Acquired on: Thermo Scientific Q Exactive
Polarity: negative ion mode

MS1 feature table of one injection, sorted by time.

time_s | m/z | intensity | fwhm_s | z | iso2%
1044 | 111.057 | 2.1e5 | 2 | - | -
1044 | 108.046 | 1.8e5 | 2 | - | -
1044 | 165.078 | 1.8e5 | 5 | - | -
1044 | 92.011 | 1.8e5 | 2 | - | -
1044 | 235.181 | 1.3e5 | 2 | - | -
1044 | 144.045 | 1.2e5 | 2 | - | -
1044 | 165.067 | 1.2e5 | 2 | - | -
1044 | 137.072 | 1.0e5 | 5 | - | -
1044 | 138.067 | 9.7e4 | 3 | - | -
1044 | 243.098 | 9.2e4 | 4 | - | -
1044 | 132.057 | 8.5e4 | 4 | - | -
1044 | 94.990 | 6.1e4 | 4 | - | -
1047 | 92.011 | 1.4e5 | 3 | - | -
1047 | 97.000 | 1.1e5 | 7 | - | -
1047 | 122.025 | 1.1e5 | 4 | - | -
1048 | 169.098 | 2.4e5 | 2 | - | -
1048 | 146.046 | 2.2e5 | 8 | - | -
1048 | 234.098 | 1.4e5 | 7 | - | -
1048 | 185.093 | 1.3e5 | 7 | - | -
1048 | 188.073 | 8.3e4 | 4 | - | -
1048 | 141.067 | 7.5e4 | 4 | - | -
1048 | 271.228 | 6.3e4 | 5 | - | -
1048 | 148.044 | 4.8e4 | 4 | - | -
1051 | 350.860 | 4.9e4 | 57 | - | -
1051 | 426.889 | 4.5e4 | 48 | - | -
1052 | 118.994 | 4.1e5 | 10 | - | -
1053 | 122.025 | 9.7e4 | 5 | - | -
1055 | 196.910 | 4.8e4 | 69 | - | -
1055 | 122.025 | 1.3e5 | 2 | - | -
1055 | 196.902 | 6.8e4 | 69 | - | -
1056 | 164.072 | 1.9e5 | 2 | - | -
1056 | 97.000 | 1.0e5 | 11 | - | -
1056 | 224.165 | 8.8e4 | 2 | - | -
1056 | 132.057 | 7.8e4 | 2 | - | -
1056 | 188.073 | 6.0e4 | 5 | - | -
1056 | 197.129 | 5.0e4 | 5 | - | -
1057 | 276.895 | 8.1e4 | 118 | - | -
1058 | 273.883 | 9.8e4 | 54 | - | -
1058 | 260.976 | 8.2e4 | 49 | - | -
1058 | 196.904 | 5.1e4 | 28 | - | -
1058 | 195.906 | 4.2e5 | 69 | - | -
1058 | 192.911 | 1.5e5 | 91 | - | -
1058 | 155.064 | 6.3e4 | 24 | - | -
1058 | 141.071 | 5.1e4 | 23 | - | -
1059 | 95.010 | 4.8e4 | 11 | - | -
1061 | 96.939 | 7.9e4 | 4 | - | -
1061 | 154.939 | 6.7e4 | 4 | - | -
1061 | 140.963 | 4.9e4 | 7 | - | -
1062 | 111.020 | 4.4e5 | 5 | - | -
1062 | 169.098 | 3.3e5 | 2 | - | -
1062 | 135.045 | 2.5e5 | 9 | 1 | -
1062 | 185.093 | 2.4e5 | 2 | - | -
1062 | 234.098 | 2.4e5 | 2 | - | -
1062 | 123.056 | 2.1e5 | 2 | - | -
1062 | 92.011 | 2.1e5 | 2 | - | -
1062 | 151.088 | 2.1e5 | 4 | - | -
1062 | 122.025 | 1.7e5 | 8 | - | -
1062 | 155.082 | 1.7e5 | 4 | - | -
1062 | 144.045 | 1.5e5 | 2 | - | -
1062 | 171.077 | 1.5e5 | 4 | - | -
1062 | 114.056 | 1.5e5 | 5 | - | -
1062 | 144.067 | 1.5e5 | 5 | - | -
1062 | 111.056 | 1.5e5 | 2 | - | -
1062 | 165.078 | 1.3e5 | 4 | - | -
1062 | 165.067 | 1.1e5 | 4 | - | -
1062 | 153.067 | 9.8e4 | 5 | - | -
1062 | 167.082 | 8.8e4 | 5 | - | -
1062 | 109.030 | 8.1e4 | 2 | - | -
1062 | 138.067 | 8.0e4 | 3 | - | -
1062 | 138.056 | 7.8e4 | 3 | - | -
1062 | 92.025 | 7.5e4 | 4 | - | -
1062 | 188.073 | 7.1e4 | 8 | - | -
1062 | 271.228 | 6.7e4 | 2 | - | -
1062 | 200.943 | 6.6e4 | 144 | - | -
1062 | 152.083 | 5.3e4 | 6 | - | -
1062 | 133.998 | 5.3e4 | 4 | - | -
1062 | 187.134 | 5.2e4 | 2 | - | -
1062 | 168.066 | 5.0e4 | 5 | - | -
1062 | 94.990 | 4.9e4 | 8 | - | -
1062 | 135.056 | 4.4e4 | 7 | - | -
1063 | 97.000 | 7.2e4 | 7 | - | -
1064 | 236.953 | 3.1e5 | 36 | - | -
1064 | 256.950 | 5.3e4 | 60 | - | -
1065 | 181.091 | 3.2e5 | 2 | - | -
1065 | 208.082 | 2.1e5 | 2 | - | -
1065 | 122.025 | 1.2e5 | 2 | - | -
1065 | 94.951 | 5.6e4 | 8 | - | -
1065 | 121.041 | 5.1e4 | 10 | - | -
1065 | 140.964 | 4.9e4 | 8 | - | -
1066 | 141.071 | 5.2e4 | 6 | - | -
1067 | 313.931 | 1.3e5 | 27 | - | -
1067 | 356.898 | 5.3e4 | 30 | - | -
1068 | 247.990 | 5.2e4 | 70 | - | -
1068 | 278.920 | 6.4e4 | 34 | - | -
1070 | 237.950 | 1.0e5 | 30 | - | -
1071 | 227.005 | 8.6e4 | 168 | - | -
1072 | 138.970 | 6.6e4 | 42 | - | -
1073 | 208.934 | 7.0e4 | 18 | - | -
1074 | 119.077 | 3.1e5 | 2 | - | -
1076 | 174.955 | 6.7e4 | 23 | - | -
1076 | 154.947 | 2.0e5 | 26 | - | -
1077 | 96.977 | 2.7e5 | 107 | - | -
1077 | 96.985 | 6.6e4 | 93 | - | -
1078 | 232.925 | 6.2e4 | 23 | - | -
1079 | 95.980 | 3.9e5 | 102 | - | -
1079 | 166.984 | 2.8e5 | 166 | - | -
1079 | 196.994 | 2.0e5 | 31 | - | -
1079 | 232.979 | 1.5e5 | 31 | - | -
1079 | 173.957 | 9.7e4 | 26 | 1 | -
1079 | 336.898 | 8.0e4 | 28 | 1 | -
1079 | 141.071 | 4.4e4 | 20 | - | -
1079 | 194.940 | 4.8e4 | 19 | - | -
1080 | 165.021 | 6.4e4 | 17 | - | -
1080 | 300.968 | 5.3e4 | 32 | - | -
1080 | 204.970 | 4.5e4 | 27 | - | -
1081 | 223.020 | 7.5e4 | 36 | - | -
1082 | 105.019 | 5.5e4 | 7 | - | -
1082 | 201.025 | 1.0e5 | 15 | - | -
1082 | 162.960 | 6.2e4 | 29 | - | -
1084 | 154.940 | 8.1e4 | 61 | - | -
1084 | 94.951 | 6.7e4 | 9 | - | -
1084 | 140.964 | 4.5e4 | 11 | - | -
1085 | 181.947 | 1.2e5 | 102 | - | -
1086 | 278.000 | 2.2e5 | 49 | - | -
1086 | 402.359 | 1.4e5 | 15 | 1 | -
1088 | 119.077 | 2.7e5 | 17 | - | -
1088 | 276.931 | 1.2e5 | 32 | - | -
1089 | 91.030 | 4.7e4 | 4 | - | -
1091 | 94.951 | 7.3e4 | 53 | - | -
1092 | 157.976 | 2.4e5 | 62 | - | -
1093 | 91.030 | 4.9e4 | 4 | - | -
1094 | 119.077 | 2.3e5 | 5 | - | -
1094 | 94.951 | 6.3e4 | 18 | - | -
1095 | 154.939 | 8.4e4 | 35 | - | -
1096 | 91.030 | 6.4e4 | 4 | - | -
1097 | 155.063 | 8.3e4 | 13 | - | -
1099 | 86.997 | 4.5e4 | 41 | - | -
1100 | 165.020 | 7.9e4 | 5 | - | -
1101 | 155.064 | 7.9e4 | 45 | - | -
1101 | 95.011 | 6.4e4 | 23 | - | -
1101 | 106.025 | 5.3e4 | 35 | - | -
1103 | 105.954 | 5.7e4 | 50 | - | -
1104 | 119.077 | 2.3e5 | 19 | - | -
1104 | 91.030 | 4.9e4 | 7 | - | -
1105 | 118.993 | 2.1e5 | 14 | - | -
1106 | 105.955 | 5.4e4 | 50 | - | -
1107 | 165.020 | 8.6e4 | 7 | - | -
1107 | 107.994 | 5.6e4 | 43 | - | -
1108 | 162.940 | 5.2e4 | 49 | - | -
1109 | 339.927 | 1.1e5 | 41 | - | -
1109 | 106.986 | 7.8e4 | 41 | - | -
1109 | 304.086 | 1.1e5 | 42 | - | -
1109 | 279.960 | 6.4e4 | 46 | - | -
1110 | 244.897 | 4.5e4 | 30 | - | -
1110 | 165.021 | 8.4e4 | 2 | - | -
1110 | 303.997 | 6.6e4 | 46 | - | -
1111 | 161.913 | 3.0e5 | 33 | - | -
1111 | 117.004 | 4.8e4 | 41 | - | -
1114 | 124.984 | 4.5e5 | 56 | - | -
1114 | 136.892 | 9.3e4 | 50 | - | -
1114 | 118.927 | 4.7e4 | 48 | - | -
1115 | 183.037 | 1.3e5 | 49 | - | -
1115 | 99.926 | 1.0e5 | 40 | - | -
1115 | 165.021 | 9.5e4 | 5 | - | -
1115 | 115.921 | 7.8e4 | 34 | - | -
1115 | 117.929 | 1.8e5 | 44 | - | -
1116 | 134.895 | 2.9e5 | 48 | - | -
1116 | 160.935 | 2.4e5 | 55 | - | -
1116 | 231.943 | 1.9e5 | 41 | - | -
1116 | 114.934 | 9.0e4 | 44 | - | -
1116 | 316.921 | 5.4e4 | 34 | - | -
1116 | 158.939 | 2.0e5 | 48 | - | -
1116 | 357.938 | 1.5e5 | 44 | - | -
1116 | 103.015 | 6.9e4 | 52 | - | -
1118 | 165.020 | 9.1e4 | 3 | - | -
1121 | 165.020 | 9.8e4 | 9 | - | -
1122 | 118.918 | 9.5e4 | 75 | - | -
1126 | 165.041 | 1.3e5 | 55 | - | -
1129 | 159.939 | 8.8e4 | 52 | - | -
1130 | 165.020 | 1.0e5 | 16 | - | -
1130 | 118.993 | 1.8e5 | 11 | - | -
1130 | 94.951 | 5.6e4 | 26 | - | -
1134 | 155.064 | 6.1e4 | 5 | - | -
1134 | 95.011 | 4.9e4 | 5 | - | -
1134 | 117.004 | 4.6e4 | 3 | - | -
1136 | 118.993 | 1.6e5 | 4 | - | -
1136 | 165.021 | 9.1e4 | 11 | - | -
1138 | 94.951 | 4.4e4 | 8 | - | -
1141 | 146.909 | 4.4e4 | 5 | - | -
1142 | 165.041 | 1.2e5 | 8 | - | -
1142 | 118.993 | 1.7e5 | 4 | - | -
1144 | 117.004 | 5.7e4 | 14 | - | -
1150 | 118.994 | 1.5e5 | 7 | - | -
1150 | 154.940 | 5.6e4 | 13 | - | -
1150 | 140.963 | 4.8e4 | 13 | - | -
1150 | 94.951 | 4.6e4 | 12 | - | -
1151 | 165.021 | 9.3e4 | 11 | - | -
1153 | 118.993 | 1.5e5 | 7 | - | -
1155 | 165.041 | 1.2e5 | 8 | - | -
1157 | 119.077 | 1.7e5 | 7 | - | -
1158 | 165.041 | 1.1e5 | 2 | - | -
1159 | 140.964 | 4.9e4 | 7 | - | -
1162 | 165.020 | 9.4e4 | 13 | - | -
1164 | 165.041 | 1.1e5 | 13 | - | -
1165 | 154.940 | 5.5e4 | 18 | - | -
1166 | 118.993 | 1.6e5 | 9 | - | -
1166 | 140.963 | 5.3e4 | 11 | - | -
1170 | 119.076 | 1.6e5 | 2 | - | -
1171 | 165.020 | 9.3e4 | 2 | - | -
1173 | 119.077 | 1.9e5 | 4 | - | -
1173 | 165.021 | 8.3e4 | 3 | - | -
1174 | 117.004 | 5.9e4 | 32 | - | -
1181 | 106.041 | 3.4e5 | 5 | - | -
1181 | 118.993 | 1.7e5 | 14 | - | -
1187 | 165.020 | 1.0e5 | 16 | - | -
1187 | 119.077 | 1.8e5 | 11 | - | -
1187 | 141.071 | 5.1e4 | 13 | - | -
1190 | 118.994 | 1.1e5 | 6 | - | -
1191 | 114.936 | 4.7e4 | 15 | - | -
1193 | 141.071 | 4.4e4 | 4 | - | -
1193 | 119.077 | 1.6e5 | 4 | - | -
